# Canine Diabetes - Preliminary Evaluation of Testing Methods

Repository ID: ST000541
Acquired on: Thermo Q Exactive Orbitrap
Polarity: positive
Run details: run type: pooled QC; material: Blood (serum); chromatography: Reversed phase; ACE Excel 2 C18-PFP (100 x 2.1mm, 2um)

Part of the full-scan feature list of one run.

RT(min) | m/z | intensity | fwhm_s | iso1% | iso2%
13.39 | 84.058 | 1.2e5 | 42 | - | -
13.39 | 167.070 | 8.2e5 | 2 | 12 | -
13.39 | 70.012 | 1.9e5 | 3 | - | -
13.39 | 200.200 | 1.8e5 | 2 | - | -
13.40 | 111.519 | 7.0e5 | 85 | - | -
13.40 | 149.059 | 1.1e5 | 3 | - | -
13.40 | 125.529 | 2.0e5 | 103 | - | -
13.41 | 92.503 | 2.5e5 | 3 | - | -
13.42 | 92.006 | 1.1e5 | 3 | - | -
13.42 | 89.008 | 7.1e5 | 1 | - | -
13.42 | 91.008 | 3.3e5 | 2 | - | -
13.43 | 70.991 | 1.5e5 | 1 | - | -
13.43 | 224.011 | 1.3e5 | 144 | - | -
13.43 | 401.286 | 1.1e5 | 2 | - | -
13.44 | 396.331 | 2.4e5 | 3 | 23 | -
13.44 | 88.509 | 1.4e5 | 4 | - | -
13.44 | 111.054 | 1.5e5 | 2 | - | -
13.44 | 92.006 | 1.0e5 | 2 | - | -
13.45 | 70.991 | 1.3e5 | 1 | - | -
13.46 | 269.208 | 2.8e5 | 5 | 18 | -
13.46 | 247.226 | 1.1e5 | 5 | - | -
13.46 | 70.012 | 1.9e5 | 22 | - | -
13.46 | 91.008 | 2.9e5 | 1 | - | -
13.48 | 91.027 | 2.6e5 | 13 | - | -
13.48 | 90.009 | 1.6e5 | 45 | - | -
13.48 | 211.169 | 1.4e5 | 13 | - | -
13.48 | 91.008 | 3.0e5 | 3 | - | -
13.48 | 110.991 | 2.6e5 | 3 | - | -
13.48 | 82.022 | 2.2e5 | 13 | - | -
13.49 | 89.008 | 7.1e5 | 1 | - | -
13.49 | 167.998 | 2.8e5 | 115 | - | -
13.49 | 90.977 | 1.4e5 | 207 | - | -
13.50 | 357.260 | 7.9e5 | 2 | 25 | -
13.50 | 110.988 | 2.8e5 | 13 | - | -
13.50 | 137.037 | 1.3e5 | 75 | - | -
13.50 | 92.006 | 1.3e5 | 10 | - | -
13.50 | 336.281 | 1.2e5 | 2 | - | -
13.50 | 111.987 | 1.0e5 | 18 | - | -
13.50 | 116.524 | 4.3e5 | 113 | - | -
13.51 | 335.278 | 5.3e5 | 2 | - | -
13.51 | 249.184 | 1.3e5 | 3 | 15 | -
13.52 | 89.008 | 7.2e5 | 4 | - | -
13.52 | 70.991 | 1.9e5 | 10 | - | -
13.54 | 149.023 | 5.1e5 | 2 | 9 | -
13.54 | 88.509 | 1.7e5 | 4 | - | -
13.54 | 167.033 | 3.9e5 | 2 | - | -
13.55 | 282.278 | 1.6e5 | 2 | - | -
13.55 | 291.252 | 8.3e5 | 2 | 21 | -
13.56 | 225.148 | 1.7e5 | 2 | - | -
13.56 | 337.103 | 4.0e5 | 2 | 20 | -
13.57 | 229.143 | 1.1e5 | 3 | - | -
13.57 | 149.059 | 1.4e5 | 3 | - | -
13.58 | 89.008 | 7.4e5 | 2 | - | -
13.58 | 92.503 | 3.0e5 | 11 | - | -
13.58 | 110.989 | 2.8e5 | 6 | - | -
13.58 | 88.509 | 1.2e5 | 2 | - | -
13.58 | 111.142 | 1.1e5 | 2 | - | -
13.59 | 181.158 | 1.7e5 | 3 | - | -
13.59 | 239.615 | 1.6e5 | 2 | 37 | -
13.59 | 199.169 | 8.3e5 | 3 | 14 | -
13.59 | 77.999 | 1.2e5 | 4 | - | -
13.59 | 247.601 | 1.1e5 | 2 | - | -
13.60 | 444.307 | 3.0e5 | 2 | 23 | -
13.60 | 269.114 | 2.0e5 | 2 | 27 | -
13.60 | 89.008 | 6.8e5 | 2 | - | -
13.60 | 91.008 | 2.9e5 | 2 | - | -
13.60 | 248.601 | 1.6e5 | 2 | 25 | -
13.60 | 271.226 | 1.2e5 | 2 | - | -
13.62 | 92.503 | 2.7e5 | 1 | - | -
13.62 | 89.008 | 6.6e5 | 1 | - | -
13.62 | 99.014 | 2.1e5 | 10 | - | -
13.63 | 269.208 | 7.9e5 | 2 | 13 | -
13.63 | 91.008 | 2.9e5 | 1 | - | -
13.64 | 247.226 | 4.0e5 | 2 | 21 | -
13.64 | 92.503 | 2.8e5 | 5 | - | -
13.64 | 91.027 | 1.8e5 | 11 | - | -
13.64 | 92.006 | 1.2e5 | 2 | - | -
13.64 | 78.999 | 1.1e5 | 26 | - | -
13.64 | 110.989 | 3.0e5 | 13 | - | -
13.65 | 89.008 | 6.7e5 | 2 | - | -
13.65 | 91.008 | 3.0e5 | 1 | - | -
13.65 | 111.054 | 1.8e5 | 4 | - | -
13.66 | 119.013 | 2.1e5 | 81 | - | -
13.68 | 91.008 | 3.1e5 | 1 | - | -
13.68 | 92.006 | 1.3e5 | 1 | - | -
13.68 | 88.509 | 1.3e5 | 4 | - | -
13.69 | 195.993 | 7.8e5 | 144 | - | -
13.69 | 70.991 | 1.7e5 | 6 | - | -
13.69 | 282.278 | 1.4e5 | 2 | 23 | -
13.69 | 89.008 | 7.0e5 | 2 | - | -
13.69 | 185.626 | 1.3e5 | 21 | - | -
13.71 | 89.008 | 7.3e5 | 2 | - | -
13.71 | 211.205 | 1.4e5 | 5 | - | -
13.71 | 90.009 | 1.3e5 | 15 | - | -
13.72 | 92.503 | 2.8e5 | 3 | - | -
13.72 | 91.008 | 3.5e5 | 2 | - | -
13.72 | 88.509 | 1.4e5 | 5 | - | -
13.73 | 240.231 | 1.7e5 | 11 | - | -
13.75 | 92.503 | 2.6e5 | 2 | - | -
13.75 | 316.320 | 1.9e5 | 3 | - | -
